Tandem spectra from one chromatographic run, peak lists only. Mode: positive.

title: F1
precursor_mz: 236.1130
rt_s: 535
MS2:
91.056; 74
105.070; 70
131.088; 135
177.059; 70
193.204; 86
194.108; 144
196.139; 109
206.097; 410
207.104; 135
207.115; 181
208.111; 353
208.124; 164
209.116; 76
220.113; 127
220.125; 64
221.123; 999
222.123; 109
222.134; 103

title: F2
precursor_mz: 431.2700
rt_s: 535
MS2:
69.073; 322
159.086; 209
203.143; 226
214.098; 226
225.118; 181
263.165; 438
272.165; 181
277.151; 251
285.195; 213
301.188; 226
343.191; 206
369.260; 316
372.208; 999
373.201; 277
390.246; 271
391.183; 277
413.217; 258
413.252; 200

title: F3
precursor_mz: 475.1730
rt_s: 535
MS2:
147.043; 56
161.135; 68
169.110; 56
191.149; 74
199.114; 115
311.167; 84
343.222; 299
355.153; 999
356.136; 84
356.162; 167
391.280; 58
394.046; 60
399.241; 82
405.234; 66
429.157; 70
435.155; 84
435.198; 87
439.296; 82

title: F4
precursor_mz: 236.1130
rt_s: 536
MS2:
95.031; 37
119.086; 39
138.129; 61
155.087; 53
159.118; 33
194.109; 56
206.094; 327
207.102; 198
208.113; 336
208.121; 83
209.110; 66
220.103; 86
220.115; 98
220.126; 52
221.122; 999
222.048; 33
222.127; 121
224.046; 57

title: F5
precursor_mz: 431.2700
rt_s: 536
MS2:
175.116; 266
222.125; 816
231.143; 504
263.160; 320
263.173; 750
291.151; 367
295.196; 247
308.855; 257
327.111; 468
332.228; 275
345.145; 431
372.196; 330
373.204; 522
391.182; 468
391.203; 367
391.224; 999
395.212; 532
403.138; 266

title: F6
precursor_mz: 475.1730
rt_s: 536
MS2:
175.109; 43
233.128; 102
248.218; 43
264.039; 50
293.194; 53
315.214; 83
341.186; 45
352.153; 42
352.267; 64
355.152; 999
356.158; 115
376.201; 42
391.223; 53
401.203; 42
413.339; 42
435.194; 72
435.230; 62
440.261; 155

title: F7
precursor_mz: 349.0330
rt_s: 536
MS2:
95.093; 41
123.050; 42
142.088; 70
168.097; 42
187.146; 43
201.168; 55
254.160; 67
265.161; 60
272.146; 39
276.192; 57
282.702; 39
299.221; 66
300.698; 68
308.202; 80
309.125; 49
309.185; 117
309.242; 999
341.169; 39

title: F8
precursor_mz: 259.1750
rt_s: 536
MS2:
89.940; 78
91.055; 214
95.086; 106
107.088; 108
109.105; 70
111.082; 64
121.065; 999
121.073; 224
134.947; 41
136.930; 70
147.088; 220
181.103; 144
182.115; 69
187.147; 67
204.095; 50
217.111; 41
217.180; 53
241.158; 66

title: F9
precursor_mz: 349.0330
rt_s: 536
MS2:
95.045; 32
179.069; 40
200.108; 43
219.103; 40
221.110; 51
248.139; 44
273.044; 36
292.279; 37
298.717; 44
303.085; 55
308.172; 58
308.238; 119
309.182; 213
309.203; 44
309.219; 76
309.241; 999
312.271; 71
320.224; 39

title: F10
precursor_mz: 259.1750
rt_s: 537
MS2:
67.059; 89
78.047; 46
81.069; 45
91.054; 97
91.065; 65
111.086; 103
121.065; 999
122.069; 129
135.082; 80
142.077; 62
143.088; 89
147.081; 69
175.112; 58
185.146; 68
187.157; 44
216.105; 85
245.090; 48
245.148; 54

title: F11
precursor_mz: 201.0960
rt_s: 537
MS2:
58.074; 194
105.071; 458
105.077; 407
115.055; 523
116.068; 200
117.066; 304
117.073; 634
118.072; 290
119.085; 284
128.059; 336
128.068; 677
129.072; 999
129.079; 249
131.086; 665
143.090; 697
144.096; 239
145.098; 516
145.106; 572

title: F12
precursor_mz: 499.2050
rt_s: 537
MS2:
109.106; 611
164.075; 635
189.126; 529
205.124; 329
319.151; 870
354.205; 376
379.170; 693
379.189; 740
417.131; 447
440.248; 353
459.281; 661
467.207; 905
471.836; 976
481.317; 400
482.322; 529
490.095; 364
491.330; 917
491.850; 999

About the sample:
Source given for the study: cover crops
Preparation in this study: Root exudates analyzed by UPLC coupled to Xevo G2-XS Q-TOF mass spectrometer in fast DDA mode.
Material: root exudate
Title: CoverCrop RootExudates LCMS/MS DDA
